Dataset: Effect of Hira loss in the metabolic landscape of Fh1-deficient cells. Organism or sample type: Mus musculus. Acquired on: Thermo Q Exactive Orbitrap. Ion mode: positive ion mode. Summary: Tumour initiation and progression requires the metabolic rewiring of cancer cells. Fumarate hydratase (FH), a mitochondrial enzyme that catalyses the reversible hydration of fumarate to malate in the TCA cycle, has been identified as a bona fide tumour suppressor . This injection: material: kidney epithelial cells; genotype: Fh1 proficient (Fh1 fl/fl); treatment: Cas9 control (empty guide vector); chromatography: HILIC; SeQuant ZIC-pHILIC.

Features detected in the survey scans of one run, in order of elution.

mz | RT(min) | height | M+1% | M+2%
151.123 | 6.28 | 3.9e5 | - | -
125.107 | 6.28 | 3.6e5 | - | -
388.253 | 6.28 | 2.9e5 | - | -
300.201 | 6.28 | 2.5e5 | - | -
167.101 | 6.30 | 6.1e5 | - | -
344.227 | 6.30 | 2.9e5 | - | -
119.090 | 6.32 | 4.9e5 | - | -
157.170 | 6.32 | 4.8e5 | - | -
150.058 | 6.32 | 4.7e5 | - | -
204.123 | 6.32 | 3.0e5 | - | -
265.166 | 6.32 | 2.3e5 | - | -
117.068 | 6.33 | 1.5e6 | - | -
212.077 | 6.33 | 2.5e5 | - | -
129.102 | 6.33 | 2.2e5 | - | -
88.076 | 6.35 | 1.7e6 | - | -
207.124 | 6.35 | 1.2e6 | - | -
332.999 | 6.35 | 3.9e5 | - | -
127.086 | 6.35 | 2.8e5 | - | -
135.101 | 6.35 | 2.3e5 | - | -
275.258 | 6.35 | 2.3e5 | - | -
212.081 | 6.37 | 6.2e5 | - | -
231.124 | 6.37 | 4.8e5 | - | -
190.957 | 6.37 | 2.6e5 | - | -
125.090 | 6.39 | 5.1e5 | - | -
414.259 | 6.39 | 4.3e5 | - | -
185.092 | 6.39 | 3.5e5 | - | -
235.154 | 6.39 | 2.5e5 | - | -
203.103 | 6.41 | 4.1e5 | - | -
171.149 | 6.43 | 6.4e5 | - | -
113.090 | 6.43 | 4.9e5 | - | -
428.275 | 6.43 | 4.8e5 | - | -
98.984 | 6.43 | 4.0e5 | - | -
212.112 | 6.43 | 3.6e5 | - | -
177.054 | 6.43 | 3.5e5 | - | -
372.065 | 6.43 | 2.6e5 | - | -
151.087 | 6.43 | 2.4e5 | - | -
198.124 | 6.45 | 3.1e5 | - | -
284.098 | 6.45 | 2.3e5 | - | -
206.140 | 6.45 | 2.2e5 | - | -
186.221 | 6.47 | 5.5e5 | - | -
109.076 | 6.47 | 2.9e5 | - | -
374.062 | 6.47 | 2.5e5 | - | -
229.154 | 6.47 | 2.3e5 | - | -
271.165 | 6.47 | 2.2e5 | - | -
156.138 | 6.49 | 3.1e5 | - | -
74.060 | 6.51 | 4.4e5 | - | -
134.081 | 6.53 | 2.6e6 | 6 | -
79.021 | 6.53 | 1.8e6 | - | -
190.107 | 6.53 | 8.4e5 | - | -
86.060 | 6.53 | 4.8e5 | - | -
126.074 | 6.53 | 2.3e5 | - | -
149.023 | 6.55 | 5.6e5 | - | -
129.066 | 6.55 | 4.9e5 | - | -
332.185 | 6.55 | 4.4e5 | - | -
486.280 | 6.55 | 3.3e5 | - | -
246.133 | 6.55 | 3.1e5 | - | -
316.161 | 6.55 | 2.6e5 | - | -
228.195 | 6.55 | 2.4e5 | - | -
285.180 | 6.57 | 3.1e5 | - | -
284.196 | 6.57 | 2.4e5 | - | -
190.050 | 6.57 | 2.2e5 | - | -
279.159 | 6.61 | 5.4e5 | - | -
276.195 | 6.61 | 5.3e5 | - | -
405.199 | 6.61 | 3.9e5 | - | -
250.988 | 6.61 | 2.4e5 | - | -
298.096 | 6.61 | 2.4e5 | - | -
123.055 | 6.63 | 2.5e6 | 8 | -
315.158 | 6.63 | 1.9e6 | - | -
243.149 | 6.63 | 2.6e5 | - | -
260.149 | 6.63 | 2.3e5 | - | -
323.174 | 6.67 | 1.2e6 | 15 | -
270.148 | 6.67 | 7.3e5 | - | -
388.196 | 6.67 | 2.4e5 | - | -
405.172 | 6.67 | 2.4e5 | - | -
657.253 | 6.67 | 2.3e5 | - | -
244.128 | 6.69 | 4.9e5 | - | -
98.984 | 6.69 | 3.9e5 | - | -
385.196 | 6.69 | 2.4e5 | - | -
578.273 | 6.69 | 2.3e5 | - | -
333.168 | 6.70 | 2.2e6 | 15 | -
126.102 | 6.70 | 3.1e5 | - | -
122.081 | 6.72 | 2.5e6 | - | -
88.076 | 6.72 | 1.9e6 | - | -
219.174 | 6.72 | 5.6e5 | - | -
381.179 | 6.72 | 4.9e5 | - | -
97.040 | 6.72 | 4.2e5 | - | -
102.091 | 6.72 | 3.6e5 | - | -
120.081 | 6.72 | 2.7e5 | - | -
89.071 | 6.72 | 2.5e5 | - | -
100.112 | 6.74 | 4.3e5 | - | -
136.087 | 6.74 | 3.6e5 | - | -
190.097 | 6.74 | 3.2e5 | - | -
289.139 | 6.74 | 2.9e5 | - | -
213.112 | 6.74 | 2.6e5 | - | -
299.161 | 6.74 | 2.5e5 | - | -
189.123 | 6.76 | 8.5e5 | - | -
229.118 | 6.76 | 6.3e5 | - | -
339.158 | 6.76 | 6.3e5 | - | -
168.069 | 6.76 | 5.7e5 | - | -
138.066 | 6.76 | 4.8e5 | - | -
